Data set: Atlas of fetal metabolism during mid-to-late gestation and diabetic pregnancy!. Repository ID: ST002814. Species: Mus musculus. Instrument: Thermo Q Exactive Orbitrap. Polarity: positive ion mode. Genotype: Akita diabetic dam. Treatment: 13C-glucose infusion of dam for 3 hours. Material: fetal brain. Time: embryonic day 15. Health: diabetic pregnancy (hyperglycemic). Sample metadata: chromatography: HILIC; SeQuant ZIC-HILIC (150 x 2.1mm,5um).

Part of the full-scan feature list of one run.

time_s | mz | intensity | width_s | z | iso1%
964 | 206.139 | 3.6e3 | 21 | - | -
967 | 212.012 | 5.8e4 | 107 | 1 | 7
967 | 221.017 | 1.2e4 | 283 | - | -
967 | 545.997 | 9.1e3 | 195 | - | -
967 | 118.052 | 7.9e3 | 187 | - | -
967 | 337.940 | 6.0e3 | 104 | - | -
967 | 352.920 | 5.3e3 | 59 | - | -
967 | 445.054 | 4.8e3 | 107 | - | -
971 | 72.081 | 6.0e4 | 335 | - | -
971 | 257.967 | 8.9e3 | 240 | - | -
971 | 245.149 | 4.0e3 | 49 | - | -
975 | 199.014 | 5.1e3 | 188 | - | -
975 | 205.118 | 3.5e3 | 21 | - | -
978 | 347.980 | 6.3e3 | 173 | - | -
978 | 239.964 | 5.6e3 | 233 | - | -
978 | 367.910 | 5.4e3 | 69 | - | -
978 | 541.042 | 5.3e3 | 139 | - | -
978 | 174.149 | 4.4e3 | 45 | - | -
978 | 348.978 | 4.4e3 | 103 | - | -
978 | 355.944 | 4.4e3 | 153 | - | -
978 | 394.188 | 4.0e3 | 49 | - | -
978 | 384.220 | 3.9e3 | 17 | - | -
981 | 212.178 | 6.3e4 | 24 | - | -
981 | 352.971 | 8.0e3 | 219 | - | -
981 | 471.882 | 4.7e3 | 103 | - | -
985 | 351.936 | 4.3e4 | 205 | - | -
985 | 437.924 | 7.7e3 | 199 | - | -
985 | 118.091 | 5.1e3 | 134 | - | -
985 | 299.956 | 4.2e3 | 45 | - | -
985 | 136.946 | 4.0e3 | 17 | - | -
988 | 197.017 | 7.5e4 | 226 | - | -
988 | 90.111 | 1.3e4 | 295 | - | -
988 | 256.983 | 9.9e3 | 212 | - | -
988 | 240.047 | 8.7e3 | 274 | - | -
988 | 403.937 | 6.8e3 | 191 | - | -
988 | 185.153 | 4.6e3 | 45 | - | -
988 | 143.070 | 4.3e3 | 72 | - | -
988 | 160.108 | 4.2e3 | 86 | - | -
988 | 377.924 | 4.2e3 | 17 | - | -
988 | 353.934 | 4.2e3 | 21 | - | -
988 | 211.169 | 4.0e3 | 27 | - | -
988 | 272.258 | 3.9e3 | 28 | - | -
992 | 277.957 | 1.4e4 | 216 | - | -
992 | 419.914 | 5.3e3 | 117 | - | -
992 | 165.070 | 4.5e3 | 41 | - | -
992 | 218.110 | 3.9e3 | 24 | - | -
995 | 212.078 | 1.1e4 | 120 | - | -
995 | 286.200 | 4.5e3 | 82 | - | -
995 | 572.825 | 4.2e3 | 27 | - | -
995 | 175.107 | 3.5e3 | 24 | - | -
999 | 250.994 | 3.5e4 | 212 | - | -
999 | 378.900 | 2.4e4 | 216 | - | -
999 | 269.004 | 1.4e4 | 173 | - | -
999 | 199.996 | 8.7e3 | 198 | - | -
999 | 155.990 | 6.4e3 | 148 | - | -
999 | 437.897 | 6.3e3 | 166 | - | -
999 | 223.979 | 5.8e3 | 187 | - | -
999 | 190.144 | 5.3e3 | 229 | - | -
999 | 298.959 | 4.3e3 | 131 | - | -
1002 | 212.179 | 4.4e4 | 21 | - | -
1002 | 198.001 | 3.9e4 | 250 | - | -
1002 | 346.981 | 3.7e4 | 209 | - | -
1002 | 375.936 | 2.8e4 | 267 | - | -
1002 | 251.978 | 2.5e4 | 209 | - | -
1002 | 174.001 | 1.8e4 | 219 | - | -
1002 | 233.967 | 1.7e4 | 212 | - | -
1002 | 157.028 | 8.9e3 | 358 | - | -
1002 | 199.980 | 7.7e3 | 212 | - | -
1002 | 156.990 | 6.8e3 | 209 | - | -
1002 | 450.009 | 6.4e3 | 163 | - | -
1002 | 419.892 | 5.9e3 | 191 | - | -
1002 | 299.305 | 5.6e3 | 114 | - | -
1002 | 325.960 | 4.7e3 | 58 | - | -
1002 | 135.080 | 4.3e3 | 254 | - | -
1002 | 91.054 | 3.7e3 | 27 | - | -
1005 | 143.039 | 1.7e5 | 291 | - | -
1005 | 274.993 | 3.3e4 | 219 | - | -
1005 | 173.017 | 1.9e4 | 208 | - | -
1005 | 216.048 | 1.1e4 | 212 | - | -
1005 | 294.024 | 9.0e3 | 202 | - | -
1005 | 247.982 | 6.6e3 | 187 | - | -
1005 | 359.921 | 6.4e3 | 204 | - | -
1005 | 352.936 | 6.1e3 | 226 | - | -
1005 | 171.993 | 6.0e3 | 72 | - | -
1005 | 280.263 | 5.9e3 | 174 | - | -
1005 | 375.902 | 5.3e3 | 121 | - | -
1005 | 304.936 | 4.8e3 | 83 | - | -
1005 | 198.016 | 4.6e3 | 69 | - | -
1005 | 161.050 | 4.3e3 | 65 | - | -
1005 | 178.903 | 4.1e3 | 103 | - | -
1005 | 384.220 | 4.0e3 | 38 | - | -
1005 | 415.914 | 3.3e3 | 21 | - | -
1009 | 212.062 | 4.3e4 | 31 | - | -
1009 | 212.125 | 2.8e4 | 14 | - | -
1009 | 122.006 | 2.5e4 | 314 | - | -
1009 | 538.838 | 7.8e3 | 159 | - | -
1009 | 102.013 | 7.4e3 | 232 | - | -
1012 | 169.047 | 4.4e3 | 24 | - | -
1012 | 174.013 | 4.4e3 | 45 | - | -
1012 | 331.001 | 3.6e3 | 24 | - | -
1016 | 284.196 | 1.9e4 | 172 | - | -
1016 | 156.002 | 8.3e3 | 149 | - | -
1016 | 447.925 | 4.7e3 | 24 | - | -
1016 | 179.010 | 4.5e3 | 27 | - | -
1016 | 313.933 | 4.4e3 | 100 | - | -
1016 | 110.071 | 3.6e3 | 38 | - | -
1019 | 257.152 | 4.3e4 | 155 | - | -
1019 | 212.058 | 2.5e4 | 38 | - | -
1019 | 171.172 | 5.8e3 | 41 | - | -
1019 | 116.107 | 3.8e3 | 24 | - | -
1023 | 162.070 | 1.5e4 | 249 | - | -
1023 | 260.997 | 5.5e3 | 93 | - | -
1026 | 273.959 | 5.5e4 | 219 | - | -
1026 | 222.965 | 5.9e3 | 31 | - | -
1026 | 390.876 | 5.2e3 | 152 | - | -
1026 | 462.881 | 4.5e3 | 65 | - | -
1026 | 178.986 | 3.5e3 | 37 | - | -
1029 | 212.014 | 5.0e4 | 34 | - | -
1029 | 212.128 | 4.8e4 | 69 | - | -
1029 | 118.100 | 6.2e3 | 109 | - | -
1029 | 180.003 | 6.1e3 | 156 | - | -
1029 | 104.082 | 5.1e3 | 31 | - | -
1029 | 136.076 | 5.0e3 | 183 | - | -
1029 | 187.107 | 4.1e3 | 65 | - | -
1029 | 251.054 | 3.8e3 | 41 | - | -
1033 | 144.043 | 8.9e3 | 229 | - | -
1033 | 118.052 | 7.0e3 | 68 | - | -
1033 | 196.117 | 4.7e3 | 257 | - | -
1033 | 268.103 | 4.5e3 | 89 | - | -
1033 | 213.123 | 4.3e3 | 21 | - | -
1033 | 156.138 | 3.6e3 | 41 | - | -
1036 | 212.060 | 4.8e4 | 21 | - | -
1036 | 418.892 | 3.0e4 | 212 | - | -
1036 | 274.943 | 1.8e4 | 222 | - | -
1036 | 438.839 | 1.1e4 | 162 | - | -
1036 | 118.072 | 6.2e3 | 140 | - | -
1036 | 476.851 | 4.5e3 | 62 | - | -
1036 | 185.153 | 4.1e3 | 31 | - | -
1036 | 167.047 | 4.0e3 | 62 | - | -
1040 | 374.902 | 3.2e4 | 215 | - | -
1040 | 212.173 | 2.6e4 | 31 | - | -
1040 | 300.922 | 1.2e4 | 205 | - | -
1040 | 536.862 | 7.9e3 | 198 | - | -
1040 | 356.005 | 6.1e3 | 155 | - | -
1040 | 195.977 | 4.2e3 | 31 | - | -
1040 | 299.956 | 4.1e3 | 38 | - | -
1040 | 211.169 | 3.9e3 | 17 | - | -
1043 | 219.982 | 3.5e4 | 208 | - | -
1043 | 261.945 | 4.1e3 | 38 | - | -
1043 | 258.206 | 3.6e3 | 38 | - | -
1047 | 212.175 | 5.4e4 | 85 | - | -
1047 | 196.967 | 1.0e4 | 135 | - | -
1047 | 215.973 | 7.5e3 | 176 | - | -
1050 | 178.968 | 8.9e3 | 124 | - | -
1050 | 139.029 | 6.6e3 | 141 | - | -
1050 | 121.973 | 4.9e3 | 28 | - | -
1050 | 271.226 | 4.4e3 | 250 | - | -
1050 | 180.904 | 4.1e3 | 76 | - | -
1050 | 92.071 | 4.1e3 | 21 | - | -
1053 | 162.929 | 3.2e4 | 233 | - | -
1053 | 203.955 | 2.9e4 | 304 | - | -
1053 | 126.053 | 1.5e4 | 96 | - | -
1053 | 458.885 | 7.9e3 | 100 | - | -
1053 | 222.946 | 6.7e3 | 183 | - | -
1053 | 240.918 | 5.7e3 | 62 | - | -
1053 | 522.822 | 4.9e3 | 28 | - | -
1053 | 218.935 | 4.7e3 | 55 | - | -
1053 | 138.070 | 4.6e3 | 65 | - | -
1053 | 204.159 | 4.4e3 | 194 | - | -
1053 | 205.118 | 4.3e3 | 27 | - | -
1057 | 256.058 | 3.7e4 | 256 | - | -
1057 | 296.925 | 3.0e4 | 141 | - | -
1057 | 195.982 | 2.6e4 | 201 | - | -
1057 | 136.950 | 1.6e4 | 120 | - | -
1057 | 212.138 | 1.2e4 | 41 | - | -
1057 | 266.914 | 6.5e3 | 48 | - | -
1057 | 278.927 | 5.7e3 | 52 | - | -
1057 | 288.252 | 4.0e3 | 21 | - | -
1060 | 252.048 | 3.6e3 | 28 | - | -
1064 | 120.972 | 3.1e4 | 298 | - | -
1064 | 340.915 | 2.2e4 | 120 | - | -
1064 | 212.075 | 9.4e3 | 89 | - | -
1064 | 384.904 | 9.1e3 | 89 | - | -
1064 | 122.970 | 4.8e3 | 45 | - | -
1064 | 214.180 | 4.3e3 | 96 | - | -
1067 | 186.944 | 5.9e4 | 55 | 1 | 13
1067 | 164.930 | 3.6e4 | 58 | - | -
1067 | 422.863 | 1.6e4 | 86 | - | -
1067 | 166.975 | 1.1e4 | 89 | - | -
1067 | 218.895 | 9.1e3 | 121 | - | -
1067 | 462.856 | 7.9e3 | 45 | - | -
1067 | 95.040 | 6.3e3 | 141 | - | -
1067 | 198.961 | 5.4e3 | 35 | - | -
1067 | 284.866 | 5.0e3 | 38 | - | -
1067 | 335.157 | 4.4e3 | 35 | - | -
1067 | 169.086 | 4.0e3 | 62 | - | -
1067 | 264.933 | 3.9e3 | 17 | - | -
1071 | 202.921 | 7.0e4 | 55 | - | -
1071 | 218.948 | 3.1e4 | 52 | - | -
1071 | 362.897 | 2.1e4 | 45 | - | -
1071 | 406.886 | 1.8e4 | 48 | - | -
1071 | 340.040 | 1.2e4 | 45 | - | -
1071 | 262.937 | 1.2e4 | 41 | - | -
1071 | 524.856 | 1.0e4 | 41 | - | -
1071 | 490.869 | 7.5e3 | 31 | - | -
1071 | 300.909 | 5.2e3 | 31 | - | -
1071 | 310.911 | 4.7e3 | 17 | - | -
1071 | 284.294 | 4.5e3 | 62 | - | -
1074 | 226.936 | 5.1e4 | 38 | 1 | 12
1074 | 268.893 | 4.2e4 | 41 | - | -
1074 | 212.130 | 3.7e4 | 37 | - | -
1074 | 292.907 | 3.2e4 | 30 | - | -
1074 | 308.885 | 2.4e4 | 23 | - | -
1074 | 296.051 | 1.7e4 | 51 | - | -
1074 | 186.912 | 1.6e4 | 41 | - | -
1074 | 226.904 | 1.6e4 | 34 | - | -
1074 | 362.022 | 1.4e4 | 37 | - | -
1074 | 328.909 | 1.3e4 | 31 | - | -
1074 | 284.919 | 1.1e4 | 31 | - | -
1074 | 306.927 | 9.5e3 | 48 | - | -
1074 | 402.014 | 9.4e3 | 30 | - | -
1074 | 528.828 | 9.2e3 | 38 | - | -
1074 | 596.834 | 9.0e3 | 14 | - | -
1074 | 450.850 | 8.6e3 | 17 | - | -
1074 | 608.838 | 7.8e3 | 24 | - | -
1074 | 306.901 | 7.4e3 | 17 | - | -
1074 | 424.022 | 7.4e3 | 34 | - | -
1074 | 384.878 | 7.2e3 | 27 | - | -
1074 | 480.819 | 6.2e3 | 13 | - | -
1074 | 204.922 | 6.2e3 | 38 | - | -
1074 | 168.043 | 6.1e3 | 106 | - | -
1074 | 280.910 | 5.1e3 | 24 | - | -
1074 | 188.027 | 4.5e3 | 31 | - | -
1074 | 154.086 | 3.9e3 | 31 | - | -
1074 | 156.138 | 3.8e3 | 21 | - | -
1078 | 484.894 | 4.1e4 | 41 | - | -
1078 | 212.011 | 4.0e4 | 38 | - | -
1078 | 206.943 | 3.9e4 | 47 | - | -
1078 | 250.932 | 2.4e4 | 44 | - | -
1078 | 358.879 | 2.2e4 | 24 | - | -
1078 | 398.872 | 1.8e4 | 24 | - | -
1078 | 374.856 | 1.6e4 | 24 | - | -
1078 | 414.849 | 1.1e4 | 27 | - | -
1078 | 266.896 | 1.1e4 | 23 | - | -
1078 | 396.874 | 6.9e3 | 20 | - | -
1078 | 294.922 | 5.7e3 | 27 | - | -
1078 | 356.855 | 5.7e3 | 13 | - | -
1078 | 84.045 | 4.2e3 | 76 | - | -
1081 | 180.964 | 2.6e4 | 51 | - | -
1081 | 312.906 | 2.3e4 | 34 | - | -
1081 | 464.843 | 1.5e4 | 23 | - | -
1081 | 546.792 | 7.3e3 | 13 | - | -
1081 | 570.808 | 6.7e3 | 23 | - | -
1084 | 158.165 | 6.8e4 | 72 | - | -
1084 | 378.876 | 1.7e4 | 68 | - | -
1084 | 356.896 | 1.7e4 | 34 | - | -
1084 | 444.850 | 1.3e4 | 30 | - | -
1084 | 286.927 | 1.3e4 | 30 | - | -
1084 | 440.876 | 8.6e3 | 75 | - | -
1084 | 506.850 | 8.1e3 | 34 | - | -
1087 | 319.903 | 9.8e3 | 34 | - | -
1087 | 381.903 | 8.3e3 | 27 | - | -
1087 | 791.792 | 7.9e3 | 13 | - | -
1087 | 604.807 | 6.4e3 | 13 | - | -
1087 | 153.127 | 5.1e3 | 264 | - | -
1091 | 621.855 | 4.4e4 | 24 | - | -
1091 | 676.809 | 4.3e4 | 27 | - | -
1091 | 442.900 | 3.6e4 | 30 | - | -
1091 | 592.827 | 3.3e4 | 30 | - | -
1091 | 789.819 | 3.0e4 | 24 | - | -
1091 | 552.809 | 2.6e4 | 30 | - | -
1091 | 579.864 | 2.1e4 | 24 | - | -
1091 | 128.914 | 2.0e4 | 27 | - | -
1091 | 760.792 | 1.5e4 | 24 | - | -
1091 | 675.338 | 1.1e4 | 20 | - | -
1091 | 706.338 | 9.8e3 | 17 | - | -
1091 | 623.827 | 9.2e3 | 13 | - | -
1091 | 168.887 | 8.6e3 | 34 | - | -
1091 | 833.784 | 8.2e3 | 14 | - | -
1091 | 592.800 | 7.2e3 | 14 | - | -
1091 | 122.060 | 6.4e3 | 345 | - | -
1091 | 320.903 | 5.2e3 | 24 | - | -
1094 | 340.881 | 1.4e5 | 30 | 1 | 4
1094 | 632.846 | 1.2e5 | 27 | 1 | 11
1094 | 716.828 | 1.2e5 | 24 | 1 | 9
1094 | 548.864 | 1.1e5 | 30 | 1 | 7
1094 | 800.810 | 1.0e5 | 24 | 1 | 13
1094 | 486.863 | 9.5e4 | 30 | 1 | 5
1094 | 884.792 | 7.7e4 | 24 | 1 | 14
1094 | 570.845 | 7.3e4 | 27 | - | -
1094 | 424.863 | 7.2e4 | 30 | - | -
1094 | 464.881 | 7.1e4 | 30 | - | -
1094 | 654.827 | 6.5e4 | 24 | - | -
1094 | 610.864 | 6.4e4 | 30 | 1 | 11
1094 | 694.846 | 5.4e4 | 30 | 1 | 10
1094 | 758.819 | 5.1e4 | 20 | - | -
1094 | 674.837 | 5.1e4 | 24 | - | -
1094 | 705.837 | 4.9e4 | 24 | - | -
1094 | 663.846 | 4.8e4 | 24 | - | -
1094 | 968.775 | 4.6e4 | 24 | - | -
1094 | 142.005 | 4.2e4 | 54 | - | -
1094 | 738.810 | 3.8e4 | 24 | - | -
1094 | 590.854 | 3.7e4 | 24 | - | -
1094 | 842.801 | 3.6e4 | 24 | 1 | 21
1094 | 747.828 | 3.6e4 | 24 | - | -
1094 | 822.792 | 3.5e4 | 24 | - | -
1094 | 769.810 | 3.4e4 | 20 | - | -
1094 | 727.819 | 3.3e4 | 20 | - | -
1094 | 811.801 | 3.1e4 | 20 | - | -
1094 | 906.774 | 3.1e4 | 24 | - | -
1094 | 508.845 | 3.0e4 | 27 | - | -
1094 | 601.845 | 2.8e4 | 24 | - | -
1094 | 937.774 | 2.5e4 | 20 | - | -
1094 | 895.783 | 2.4e4 | 20 | - | -
1094 | 228.950 | 2.4e4 | 58 | - | -
1094 | 614.810 | 2.4e4 | 27 | - | -
1094 | 559.855 | 2.1e4 | 24 | - | -
1094 | 831.810 | 2.1e4 | 20 | - | -
1094 | 696.818 | 2.0e4 | 20 | - | -
1094 | 873.802 | 2.0e4 | 17 | - | -
1094 | 530.829 | 2.0e4 | 27 | - | -
1094 | 979.765 | 1.9e4 | 17 | - | -
1094 | 780.800 | 1.9e4 | 20 | - | -
1094 | 128.969 | 1.8e4 | 27 | - | -
1094 | 862.811 | 1.7e4 | 27 | - | -
1094 | 212.033 | 1.7e4 | 123 | - | -
1094 | 358.892 | 1.6e4 | 24 | - | -
1094 | 915.793 | 1.6e4 | 17 | - | -
1094 | 946.794 | 1.6e4 | 24 | - | -
1094 | 612.836 | 1.5e4 | 20 | - | -
1094 | 128.958 | 1.4e4 | 20 | - | -
1094 | 864.782 | 1.4e4 | 20 | - | -
1094 | 636.792 | 1.4e4 | 27 | - | -
1094 | 257.099 | 1.4e4 | 34 | - | -
1094 | 990.756 | 1.3e4 | 20 | - | -
1094 | 759.321 | 1.3e4 | 20 | - | -
1094 | 405.198 | 1.2e4 | 89 | - | -
1094 | 128.948 | 1.2e4 | 20 | - | -
1094 | 843.303 | 1.1e4 | 17 | 2 | 72
1094 | 948.764 | 1.0e4 | 14 | - | -
1094 | 844.773 | 9.9e3 | 14 | - | -
1094 | 720.774 | 9.8e3 | 24 | - | -
1094 | 749.800 | 9.8e3 | 17 | - | -
1094 | 517.864 | 9.7e3 | 24 | - | -
1094 | 665.819 | 9.7e3 | 17 | - | -
1094 | 664.347 | 9.6e3 | 17 | - | -
1094 | 633.347 | 8.7e3 | 17 | - | -
1094 | 928.755 | 7.8e3 | 17 | - | -
1094 | 658.772 | 7.1e3 | 16 | - | -
1094 | 537.872 | 6.9e3 | 20 | - | -
1094 | 917.765 | 6.7e3 | 14 | - | -
1094 | 139.112 | 6.2e3 | 305 | - | -
1094 | 484.842 | 6.2e3 | 34 | - | -
1094 | 70.316 | 5.7e3 | 14 | - | -
1098 | 106.972 | 2.1e5 | 24 | - | -
1098 | 380.899 | 1.9e5 | 34 | - | -
1098 | 274.935 | 1.9e5 | 31 | - | -
1098 | 526.882 | 1.5e5 | 30 | 1 | 8
1098 | 358.917 | 1.2e5 | 34 | - | -
1098 | 402.881 | 1.1e5 | 30 | 1 | 5
1098 | 212.935 | 8.1e4 | 24 | - | -
1098 | 380.873 | 7.4e4 | 30 | - | -
1098 | 252.928 | 6.5e4 | 27 | - | -
1098 | 446.845 | 6.5e4 | 30 | - | -
1098 | 140.971 | 6.0e4 | 65 | - | -
1098 | 778.828 | 4.0e4 | 30 | - | -
1098 | 685.828 | 3.9e4 | 24 | - | -
1098 | 926.784 | 3.6e4 | 20 | - | -
1098 | 643.837 | 3.5e4 | 24 | - | -
1098 | 208.938 | 2.8e4 | 37 | - | -
1098 | 853.792 | 2.6e4 | 20 | 1 | 21
1098 | 105.042 | 2.6e4 | 34 | - | -
1098 | 698.791 | 2.4e4 | 27 | - | -
1098 | 147.998 | 2.4e4 | 24 | - | -
1098 | 486.837 | 2.2e4 | 30 | - | -
1098 | 184.961 | 2.0e4 | 58 | - | -
1098 | 216.066 | 1.6e4 | 51 | - | -
1098 | 782.774 | 1.3e4 | 31 | - | -
1098 | 169.004 | 1.2e4 | 30 | - | -
1098 | 728.321 | 1.0e4 | 14 | - | -
1098 | 707.809 | 9.5e3 | 17 | - | -
1098 | 957.785 | 9.2e3 | 14 | - | -
1098 | 801.311 | 8.6e3 | 17 | 2 | 157
1098 | 812.302 | 8.1e3 | 17 | - | -
1098 | 804.755 | 7.6e3 | 17 | - | -
1098 | 885.294 | 7.6e3 | 14 | 2 | 144
1098 | 748.329 | 7.2e3 | 17 | - | -
1098 | 159.168 | 6.9e3 | 55 | - | -
1098 | 790.321 | 6.2e3 | 17 | - | -
1098 | 421.321 | 5.8e3 | 20 | - | -
1101 | 128.937 | 2.3e4 | 24 | - | -
1101 | 128.958 | 1.9e4 | 24 | - | -
1101 | 724.815 | 1.8e4 | 17 | - | -
1101 | 766.805 | 1.7e4 | 17 | - | -
1101 | 808.796 | 1.4e4 | 17 | - | -
1101 | 735.805 | 1.2e4 | 14 | - | -
1101 | 850.788 | 1.1e4 | 24 | - | -
1101 | 168.922 | 1.0e4 | 24 | - | -
1101 | 892.779 | 9.7e3 | 24 | - | -
1101 | 755.814 | 9.6e3 | 24 | - | -
